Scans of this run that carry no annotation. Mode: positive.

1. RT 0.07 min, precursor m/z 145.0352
126.9555 (4.4)
122.0192 (100.0)
121.9662 (24.8)
118.9675 (3.9)
104.0088 (5.0)
97.0077 (6.0)
84.9597 (12.3)

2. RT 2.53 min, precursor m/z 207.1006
207.0995 (100.0)
184.9693 (13.2)
151.9083 (4.8)
149.0600 (9.4)
147.0806 (10.4)
133.0647 (12.7)
91.0545 (7.0)
84.9600 (5.6)
59.9803 (4.3)

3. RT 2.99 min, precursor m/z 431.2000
431.2038 (100.0)
182.0388 (7.0)
129.1025 (11.3)
109.9977 (7.3)
72.0813 (8.1)
70.0655 (16.3)

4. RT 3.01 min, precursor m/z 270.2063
270.2060 (40.4)
238.1781 (7.8)
238.1552 (39.8)
225.0940 (5.6)
216.9574 (5.3)
196.1697 (5.5)
194.1539 (100.0)
184.1356 (5.6)
182.8943 (4.7)
124.0756 (24.3)
65.9325 (4.8)
64.9764 (5.1)

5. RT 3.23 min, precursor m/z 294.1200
229.0751 (100.0)
222.0244 (30.4)
137.0459 (51.5)
126.0904 (23.8)
82.9809 (24.9)
73.0507 (21.1)

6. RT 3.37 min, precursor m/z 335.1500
335.1454 (100.0)
291.1227 (6.9)
244.2597 (7.1)
176.9008 (6.5)

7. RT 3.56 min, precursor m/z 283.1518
283.1519 (100.0)
265.1407 (22.2)
241.0969 (5.8)
226.0751 (5.8)
190.2170 (5.4)
143.9027 (4.5)
133.0311 (18.1)
111.9082 (4.0)
74.0458 (4.9)

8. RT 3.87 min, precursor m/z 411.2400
411.2352 (100.0)
389.0541 (2.7)
368.0825 (2.3)
332.7817 (2.3)
74.8862 (1.8)
71.9846 (1.7)

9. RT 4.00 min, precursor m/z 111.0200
106.9632 (2.5)
98.0071 (3.9)
97.0097 (34.2)
93.0697 (3.2)
89.0020 (26.5)
88.9684 (3.4)
88.9525 (23.8)
88.0043 (100.0)
87.0041 (48.9)
83.0855 (3.6)
83.0604 (2.6)
78.9990 (2.2)
77.9989 (10.8)
72.9375 (2.9)
70.9582 (15.3)
70.9421 (60.3)
70.0655 (4.0)
69.9344 (2.5)
69.0451 (2.1)
68.0578 (2.3)
67.0545 (3.6)
56.9653 (4.4)
55.0547 (9.7)
55.0183 (2.5)

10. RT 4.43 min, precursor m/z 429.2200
368.2797 (100.0)
312.0591 (88.1)
222.9522 (78.8)

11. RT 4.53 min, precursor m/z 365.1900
365.1934 (100.0)
329.2115 (5.7)
315.1966 (8.7)
297.2612 (4.9)
297.1850 (8.5)
269.1918 (5.1)
263.7919 (4.4)
250.0125 (4.8)
203.1429 (7.0)
199.1129 (5.4)
196.1434 (4.2)
171.1167 (5.7)
159.0800 (4.6)
155.0107 (4.7)
147.0799 (5.1)
145.1006 (4.4)
129.0549 (9.0)
125.0605 (5.5)
121.0649 (4.1)
117.0698 (5.7)
112.8743 (4.5)
111.0440 (6.4)
109.1020 (4.4)
101.0600 (14.9)
91.0539 (9.2)
81.0701 (6.0)
71.0858 (9.0)
67.0549 (6.6)

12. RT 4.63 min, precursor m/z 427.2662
427.2665 (100.0)
368.2768 (2.9)
257.2507 (3.4)
110.9796 (2.8)
91.9146 (4.6)

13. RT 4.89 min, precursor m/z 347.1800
347.1831 (100.0)
329.2142 (3.8)
315.1951 (5.8)
297.1834 (3.9)
203.1443 (3.5)
187.1484 (5.3)
151.1125 (3.4)
131.0862 (3.4)
129.0698 (4.9)
129.0544 (12.9)
107.0491 (4.6)
105.0700 (3.6)
101.0598 (6.7)
93.0701 (5.0)
91.0543 (3.8)
71.0857 (4.3)

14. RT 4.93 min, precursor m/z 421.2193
421.2145 (100.0)
285.7060 (2.9)
222.8559 (2.9)
129.0545 (11.4)
60.9772 (2.2)

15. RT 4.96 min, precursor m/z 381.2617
381.2646 (100.0)
303.9204 (6.6)
289.1028 (7.4)
163.8848 (7.0)
158.2083 (6.6)

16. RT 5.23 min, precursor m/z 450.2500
450.2548 (100.0)
321.1681 (20.3)
269.1007 (7.9)
246.0845 (4.2)
138.1252 (4.1)
111.9292 (4.0)

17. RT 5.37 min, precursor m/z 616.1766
616.1769 (100.0)
558.1664 (11.5)
557.1635 (59.1)
513.6140 (1.3)
499.1510 (2.1)
498.1502 (18.4)
476.5267 (1.4)
369.6595 (1.2)
97.9118 (1.2)
86.0965 (2.6)

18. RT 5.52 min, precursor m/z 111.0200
98.0072 (5.9)
97.0095 (32.1)
89.0020 (22.6)
88.9524 (4.2)
88.0043 (100.0)
87.0041 (31.9)
78.9990 (4.2)
77.9989 (9.4)
70.9581 (4.1)
70.9421 (12.1)

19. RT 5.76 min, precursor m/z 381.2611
381.2613 (100.0)
376.3360 (1.1)
233.8062 (0.9)
134.9737 (1.0)
70.0047 (0.8)

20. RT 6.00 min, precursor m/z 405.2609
301.8640 (97.6)
184.0735 (98.1)
136.0150 (100.0)

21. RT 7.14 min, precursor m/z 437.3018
437.3026 (100.0)
184.0730 (20.4)
164.1286 (4.2)
86.0966 (6.2)

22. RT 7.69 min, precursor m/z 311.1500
309.1369 (8.0)
213.0420 (10.8)
209.0838 (5.1)
203.0215 (37.2)
199.0267 (23.1)
195.0681 (12.8)
189.0059 (100.0)
186.0151 (3.8)
185.0106 (45.2)
181.0523 (13.8)
179.0363 (4.3)
174.9904 (51.6)
171.0318 (5.0)
170.9953 (24.7)
167.0368 (11.7)
157.0162 (15.1)
153.0211 (8.7)
145.0156 (8.1)
143.0003 (23.7)
140.9847 (11.1)
131.0004 (28.4)
123.1170 (4.3)
116.9846 (4.5)
109.1012 (3.5)
95.0856 (4.4)
83.0857 (3.8)
81.0699 (2.9)
57.0705 (5.2)

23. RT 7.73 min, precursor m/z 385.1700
385.1675 (100.0)
275.0587 (13.2)
251.0574 (10.7)
249.0412 (11.7)
223.0268 (17.2)
215.0211 (16.0)
211.0263 (30.6)
209.0107 (20.9)
205.0159 (15.4)
203.0223 (18.1)
201.0053 (13.8)
197.0107 (16.3)
191.0371 (11.2)
191.0001 (13.3)
189.0057 (97.4)
186.9899 (16.5)
185.0110 (21.1)
182.9950 (12.0)
177.0210 (16.4)
174.9901 (44.3)
170.9955 (28.0)
169.0157 (18.2)
167.0005 (21.5)
157.0163 (14.1)
155.0001 (14.4)
143.0000 (19.5)
140.9848 (31.5)
131.0003 (17.0)

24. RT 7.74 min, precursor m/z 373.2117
373.2117 (100.0)
270.6400 (2.6)
238.2038 (2.7)
169.2472 (2.6)
102.5702 (2.7)
83.7597 (2.5)
73.3068 (2.7)
67.6939 (2.1)
54.0986 (2.3)

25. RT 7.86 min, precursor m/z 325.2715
325.2714 (100.0)
298.2072 (3.0)
261.8945 (22.5)
254.7410 (3.0)
250.2131 (2.6)
248.7603 (2.8)
243.8841 (3.4)
233.9012 (4.5)
116.9719 (3.1)
52.9229 (2.3)

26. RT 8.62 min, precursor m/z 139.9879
139.9879 (5.8)
116.9720 (100.0)
98.9613 (10.0)
74.0967 (8.0)
57.9353 (16.8)

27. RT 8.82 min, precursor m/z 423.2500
377.2204 (37.1)
360.2122 (9.5)
359.2096 (100.0)
342.2021 (10.7)
341.1995 (72.9)
223.0988 (8.4)
203.0210 (32.2)
199.0260 (31.4)
195.0671 (16.1)
191.0216 (17.9)
189.0060 (96.9)
187.0267 (29.1)
185.0108 (24.5)
181.0524 (23.3)
177.0059 (46.3)
174.9904 (77.7)
173.0108 (61.0)
170.9948 (9.0)
167.0366 (21.3)
158.9952 (45.2)
157.0159 (10.1)
156.9798 (7.8)
153.0213 (8.7)
145.0165 (25.8)
143.0000 (10.9)
131.0004 (25.1)
116.9842 (32.0)
116.9719 (38.1)

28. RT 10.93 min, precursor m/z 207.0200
184.0014 (10.9)
165.9912 (7.9)
156.9907 (3.5)
133.9747 (20.3)
115.9641 (100.0)

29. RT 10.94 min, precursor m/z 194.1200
194.1169 (100.0)
136.0873 (5.5)
135.0441 (63.0)
98.8750 (5.1)
58.0657 (18.9)

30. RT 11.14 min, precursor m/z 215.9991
173.9884 (48.5)
87.9770 (100.0)

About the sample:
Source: Mus musculus
MS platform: Q Exactive
Preparation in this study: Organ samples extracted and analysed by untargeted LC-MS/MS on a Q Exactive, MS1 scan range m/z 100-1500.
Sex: female
Material: lung
Data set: ABX 3D Mouse Plates 22-28
Keywords: 3DMouse
Accession: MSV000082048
